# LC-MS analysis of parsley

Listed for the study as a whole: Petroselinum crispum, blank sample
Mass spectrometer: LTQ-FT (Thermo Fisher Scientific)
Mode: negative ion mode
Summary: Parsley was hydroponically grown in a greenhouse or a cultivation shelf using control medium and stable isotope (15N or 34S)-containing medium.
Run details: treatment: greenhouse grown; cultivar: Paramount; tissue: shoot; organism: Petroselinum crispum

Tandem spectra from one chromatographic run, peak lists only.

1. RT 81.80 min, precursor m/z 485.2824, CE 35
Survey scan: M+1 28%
280.215 434
281.159 47
372.322 28
386.296 33
413.284 68
414.443 32
421.408 471
422.464 107
427.334 77
428.334 253
429.324 358
430.351 56
455.422 78
467.500 22
469.328 999
470.348 626
471.422 79

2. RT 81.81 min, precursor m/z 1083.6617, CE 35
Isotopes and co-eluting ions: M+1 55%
370.913 193
504.345 254
563.344 329
564.196 315
707.449 999
752.581 340
823.116 326
879.958 174
923.207 325
1008.666 366
1062.979 175
1065.631 136
1067.181 176

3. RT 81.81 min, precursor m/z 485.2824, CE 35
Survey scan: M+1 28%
265.145 21
280.199 396
281.166 227
282.229 26
372.452 27
387.405 22
413.240 23
414.374 34
421.457 116
422.446 495
423.518 45
427.109 35
428.294 156
429.329 320
430.269 290
431.381 31
456.396 50
468.110 45
469.498 400
470.404 999
471.335 460
472.357 42

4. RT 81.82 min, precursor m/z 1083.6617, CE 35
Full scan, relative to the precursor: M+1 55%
565.528 249
630.527 368
754.156 148
795.246 416
890.080 160
907.354 999
966.080 680
998.119 145
1037.929 640
1040.667 453
1066.885 574

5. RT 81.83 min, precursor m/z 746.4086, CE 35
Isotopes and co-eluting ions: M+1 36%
255.320 226
256.245 196
277.326 28
278.232 22
279.252 479
281.150 51
282.353 57
391.420 59
414.439 58
415.275 145
417.177 21
452.212 27
465.036 112
484.264 84
489.278 51
490.570 37
491.362 38
507.575 302
508.364 579
509.275 784
510.247 156
514.722 43
678.433 39
681.768 999
682.980 82
684.718 61
700.141 61
702.217 51
710.380 29

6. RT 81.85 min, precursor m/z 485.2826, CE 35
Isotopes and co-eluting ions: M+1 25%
280.170 366
281.142 289
282.160 26
386.218 26
387.322 25
413.363 41
414.327 54
422.448 437
423.397 31
427.324 41
428.410 230
429.293 387
430.332 282
431.422 28
455.550 35
456.367 66
468.483 62
469.521 517
470.350 999
471.305 568
472.391 66

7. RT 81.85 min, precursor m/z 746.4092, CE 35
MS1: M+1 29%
227.215 44
256.212 184
279.332 686
280.242 38
281.290 171
322.224 41
392.360 20
415.286 145
417.486 42
435.456 22
436.207 20
465.091 29
468.379 32
489.762 42
504.194 84
507.272 226
508.395 373
509.408 999
510.586 220
517.094 27
522.469 32
527.691 32
531.747 87
559.202 27
618.393 40
631.387 43
644.388 20
656.082 25
660.890 24
668.220 61
670.482 195
680.570 124
681.848 758
682.516 42
700.373 71
727.375 65

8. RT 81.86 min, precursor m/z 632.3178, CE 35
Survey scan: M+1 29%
201.196 72
202.155 252
220.239 134
286.895 111
291.260 122
337.221 98
351.087 241
381.172 443
403.452 195
429.720 88
486.279 60
504.322 187
546.339 125
551.375 60
564.132 999
567.066 178
568.927 66
569.885 127
571.798 616
572.430 48
573.502 141
586.358 145
588.570 137
589.453 66
600.301 105
613.092 60
614.178 156
616.900 77

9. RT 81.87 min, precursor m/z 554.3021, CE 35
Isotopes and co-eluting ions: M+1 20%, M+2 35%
240.922 20
494.368 40
499.117 30
504.309 999
510.286 38
517.398 22
535.983 23
537.003 28

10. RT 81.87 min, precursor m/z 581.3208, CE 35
230.958 36
269.233 23
280.936 63
289.326 31
318.981 30
320.150 24
331.248 187
331.973 38
364.918 23
373.149 44
381.053 34
383.138 24
407.330 53
431.233 69
487.187 42
491.568 60
493.579 60
496.926 23
502.607 29
504.342 999
506.313 23
509.459 44
513.227 71
517.152 59
518.104 65
519.364 84
519.977 42
521.582 32
535.415 87
537.444 210
545.525 140
563.574 288

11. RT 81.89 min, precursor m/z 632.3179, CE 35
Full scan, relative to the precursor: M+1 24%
195.933 98
300.151 77
301.364 120
323.135 71
367.129 76
382.062 141
432.130 380
460.678 55
467.001 122
486.345 127
491.346 105
504.181 358
512.190 241
516.300 77
526.254 186
528.283 127
536.275 120
542.247 171
548.355 184
553.183 120
564.246 648
567.599 120
571.732 746
572.495 999
578.936 314
586.225 541
588.525 163
589.361 498
596.055 127
600.262 430
614.462 105

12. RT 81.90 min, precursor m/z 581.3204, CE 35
175.105 22
215.035 43
230.041 54
269.093 69
281.017 164
285.013 50
319.109 99
330.980 212
332.008 56
363.354 29
381.000 106
389.455 45
409.498 58
431.095 78
433.433 38
463.432 21
496.835 60
504.300 999
519.422 25
521.378 37
522.389 33
523.364 121
535.142 24
537.217 118
538.436 45
541.182 43
543.203 28
547.538 21
559.233 40
560.977 69
562.314 25
563.481 188

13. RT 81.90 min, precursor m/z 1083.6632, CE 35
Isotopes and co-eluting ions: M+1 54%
504.405 674
615.126 428
665.764 239
812.356 916
901.660 655
915.018 483
923.304 510
955.293 345
998.166 347
1041.316 881
1042.464 400
1053.331 999
1064.822 865
1066.066 674

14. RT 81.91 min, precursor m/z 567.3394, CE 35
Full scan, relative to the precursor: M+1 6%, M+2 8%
445.255 27
505.392 348
506.922 766
507.544 999
509.380 24
520.875 23
521.563 25
523.365 77
539.614 33
549.249 49

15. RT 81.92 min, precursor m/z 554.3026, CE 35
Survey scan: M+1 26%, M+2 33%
258.176 22
298.998 63
324.214 21
405.271 46
452.335 24
473.690 38
491.741 35
493.210 34
504.385 999
509.415 33
510.242 34
523.482 51
534.110 37
535.298 22

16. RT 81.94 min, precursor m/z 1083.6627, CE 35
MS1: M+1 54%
495.705 204
564.330 391
698.076 473
725.856 191
827.620 427
861.268 316
909.066 163
916.924 177
947.281 316
1055.513 260
1066.174 999

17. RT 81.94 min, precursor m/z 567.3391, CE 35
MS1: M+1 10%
505.255 109
506.501 293
507.402 999
549.575 36

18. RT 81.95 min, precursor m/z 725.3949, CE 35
397.130 41
531.286 999
679.156 217
704.967 48
707.654 23

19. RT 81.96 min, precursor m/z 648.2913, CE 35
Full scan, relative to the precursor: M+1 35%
255.305 23
280.151 28
342.367 37
439.076 22
504.349 287
505.392 26
549.375 45
564.191 999
578.562 27
588.183 191
602.556 23
604.805 28
606.479 71
629.362 29
630.347 52

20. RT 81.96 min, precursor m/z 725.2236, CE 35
531.172 999
551.505 23
661.548 22
664.506 115
678.547 50
679.352 51
688.634 25
691.440 31
705.052 164
706.248 97
707.370 66

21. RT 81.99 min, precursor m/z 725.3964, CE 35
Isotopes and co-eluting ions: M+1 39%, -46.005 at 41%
397.010 35
465.947 26
475.318 34
531.155 999
609.437 22
635.350 25
665.430 21
679.230 233
705.103 43
706.636 34

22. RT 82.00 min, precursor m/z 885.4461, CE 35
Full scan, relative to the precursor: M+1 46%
311.222 386
382.319 242
469.325 224
511.341 206
544.023 115
555.266 124
570.287 485
593.311 133
606.032 124
625.047 142
651.405 208
697.386 79
716.959 187
718.271 431
736.985 416
739.046 133
757.538 277
781.086 420
785.565 295
841.577 353
843.172 392
866.195 160
867.338 999

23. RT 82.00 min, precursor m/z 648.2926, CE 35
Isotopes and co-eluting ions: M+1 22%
387.935 43
504.257 166
505.376 25
563.597 102
564.250 999
587.349 25
588.239 81
606.232 52
629.726 22
633.629 26

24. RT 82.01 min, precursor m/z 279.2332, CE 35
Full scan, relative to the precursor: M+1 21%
83.074 26
172.821 21
235.119 227
237.071 39
238.279 24
248.975 34
251.086 41
261.198 999
263.097 98

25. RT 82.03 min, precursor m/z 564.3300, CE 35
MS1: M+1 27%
504.308 999

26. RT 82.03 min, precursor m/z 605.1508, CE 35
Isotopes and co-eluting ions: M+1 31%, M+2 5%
269.074 999
311.088 34
443.132 52
455.138 31
473.248 363
545.184 308
559.087 21
560.275 45
561.341 45
563.174 651

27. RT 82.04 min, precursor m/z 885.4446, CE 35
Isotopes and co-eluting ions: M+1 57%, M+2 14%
271.308 189
286.983 201
351.178 458
396.961 392
410.445 292
415.187 579
441.441 258
463.363 190
471.347 419
485.281 497
604.867 201
605.529 235
624.581 133
625.526 597
665.227 227
714.886 167
716.694 656
723.236 144
724.894 317
761.265 619
782.255 408
800.918 444
813.464 422
823.473 662
825.506 226
831.808 201
841.136 449
845.075 385
857.434 770
867.349 999

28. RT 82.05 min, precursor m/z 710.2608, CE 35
223.206 20
249.262 32
279.263 999
280.259 135
447.334 140
649.312 32
650.296 28
691.464 243
692.457 65

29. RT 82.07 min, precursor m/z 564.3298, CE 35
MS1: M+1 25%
504.356 999

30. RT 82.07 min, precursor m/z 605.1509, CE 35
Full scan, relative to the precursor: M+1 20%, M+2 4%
269.074 999
311.310 39
443.167 54
473.247 340
545.304 306
561.246 22
563.202 659
